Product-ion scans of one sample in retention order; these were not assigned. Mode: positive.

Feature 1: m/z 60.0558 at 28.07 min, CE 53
(60.0449 1000),(60.0561 431),(60.0813 194)

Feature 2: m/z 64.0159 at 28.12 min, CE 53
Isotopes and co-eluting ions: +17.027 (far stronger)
(52.1769 598),(52.1811 846),(54.8314 640),(64.0185 1000)

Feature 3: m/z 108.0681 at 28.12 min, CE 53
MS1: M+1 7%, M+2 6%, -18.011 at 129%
(57.0863 707),(93.4358 863),(104.5672 1000)

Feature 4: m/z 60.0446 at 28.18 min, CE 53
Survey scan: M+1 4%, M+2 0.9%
(52.7817 945),(54.5426 1000)

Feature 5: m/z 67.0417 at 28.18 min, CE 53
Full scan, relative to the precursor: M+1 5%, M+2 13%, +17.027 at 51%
(66.0343 1000),(67.0294 971)

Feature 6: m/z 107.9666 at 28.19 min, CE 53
(57.1878 727),(58.9414 851),(74.8345 1000),(78.3665 906)

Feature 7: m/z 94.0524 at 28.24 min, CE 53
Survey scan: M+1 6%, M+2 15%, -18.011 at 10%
(51.2267 642),(53.3988 621),(54.0345 1000),(59.0561 801),(69.8468 681),(71.2113 636),(86.3781 621)

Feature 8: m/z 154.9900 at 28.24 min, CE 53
(54.8687 946),(60.7907 812),(78.8635 921),(79.0125 969),(90.0532 1000),(105.7613 995)

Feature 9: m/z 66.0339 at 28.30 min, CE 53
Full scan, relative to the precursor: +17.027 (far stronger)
(53.2809 57),(54.1586 58),(66.0342 1000)

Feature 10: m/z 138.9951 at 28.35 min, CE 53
(51.1732 409),(59.7687 455),(60.1878 418),(60.3518 445),(68.3903 438),(84.3046 442),(87.3258 531),(91.9508 1000),(92.1103 597)

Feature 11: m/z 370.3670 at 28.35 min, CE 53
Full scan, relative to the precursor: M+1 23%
(57.0704 858),(134.1156 741),(150.1197 846),(311.2951 1000)

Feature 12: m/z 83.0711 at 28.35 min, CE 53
(74.0968 1000),(81.4942 351)

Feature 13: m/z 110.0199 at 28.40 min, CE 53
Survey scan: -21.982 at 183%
(74.6290 909),(81.9925 994),(100.7597 1000),(105.1425 857),(106.3242 854)

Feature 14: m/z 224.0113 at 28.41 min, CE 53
(55.0133 63),(55.9349 162),(56.9427 1000),(72.9374 932),(90.9480 234),(113.9640 586),(125.0158 708),(128.0623 104),(129.0700 87),(131.9748 286),(141.9593 127),(154.9906 105),(159.9699 289),(165.0112 79),(207.0590 148)

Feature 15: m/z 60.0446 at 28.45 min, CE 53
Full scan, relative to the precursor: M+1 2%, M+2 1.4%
(60.0449 1000),(60.0561 254),(60.0812 145)

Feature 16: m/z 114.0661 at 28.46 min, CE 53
(91.9490 1000),(114.0663 983)

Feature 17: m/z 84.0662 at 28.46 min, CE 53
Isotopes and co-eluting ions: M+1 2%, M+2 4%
(56.0500 1000),(69.0807 362),(74.0965 437),(76.9440 451)

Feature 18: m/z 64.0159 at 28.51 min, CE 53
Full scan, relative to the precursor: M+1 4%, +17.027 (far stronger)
(56.6364 899),(59.3456 938),(64.0182 1000)

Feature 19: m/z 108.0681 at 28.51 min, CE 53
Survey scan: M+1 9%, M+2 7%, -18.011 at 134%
(53.8634 799),(57.8769 1000),(60.4289 981),(64.0850 871),(84.2484 996),(91.9503 984),(102.1862 949),(104.4472 855),(106.4564 886)

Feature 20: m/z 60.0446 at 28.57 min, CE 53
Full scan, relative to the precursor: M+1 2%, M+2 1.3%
(53.1837 833),(55.1197 1000)

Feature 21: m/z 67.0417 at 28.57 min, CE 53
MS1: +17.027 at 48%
(56.2384 1000)

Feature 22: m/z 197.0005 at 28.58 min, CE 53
(53.2223 778),(56.5984 716),(57.3261 767),(60.2711 864),(68.3876 708),(71.8037 794),(71.9844 822),(72.9374 829),(86.7490 903),(114.7101 938),(165.3586 1000),(194.1655 927)

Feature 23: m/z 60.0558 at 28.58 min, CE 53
(60.0449 1000),(60.0561 206),(60.0813 138)

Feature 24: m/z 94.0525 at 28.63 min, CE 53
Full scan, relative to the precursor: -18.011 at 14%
(54.0344 1000),(64.2514 583),(91.9486 619)

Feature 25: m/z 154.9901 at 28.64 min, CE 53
(53.7654 613),(57.8004 750),(63.7037 679),(63.7944 804),(65.5804 1000),(65.5840 766),(71.1496 961),(83.4519 865),(99.2122 731),(102.1469 856),(145.6807 800)

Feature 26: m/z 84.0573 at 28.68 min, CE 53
(56.0500 1000)

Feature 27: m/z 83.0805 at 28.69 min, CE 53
(65.3837 518),(74.0966 1000),(76.1832 741)

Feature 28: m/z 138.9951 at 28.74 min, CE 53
(55.5526 694),(90.6808 1000),(94.6999 817),(104.6714 708),(113.1256 765),(121.9608 831)

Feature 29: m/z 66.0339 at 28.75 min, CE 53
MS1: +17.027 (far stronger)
(54.3126 66),(66.0343 1000)

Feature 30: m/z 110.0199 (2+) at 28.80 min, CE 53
(51.3187 686),(59.4712 901),(80.5102 861),(125.8872 870),(143.3216 1000),(169.6378 921)

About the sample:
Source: Rattus norvegicus
Instrument: Thermo Q Exactive Orbitrap
Preparation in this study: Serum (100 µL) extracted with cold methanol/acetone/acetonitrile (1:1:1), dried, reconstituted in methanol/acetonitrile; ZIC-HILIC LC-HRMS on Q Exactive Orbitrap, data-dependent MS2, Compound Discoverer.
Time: 3 weeks treatment
Health: control (group housed)
Treatment: vehicle (saline)
Material: serum
Run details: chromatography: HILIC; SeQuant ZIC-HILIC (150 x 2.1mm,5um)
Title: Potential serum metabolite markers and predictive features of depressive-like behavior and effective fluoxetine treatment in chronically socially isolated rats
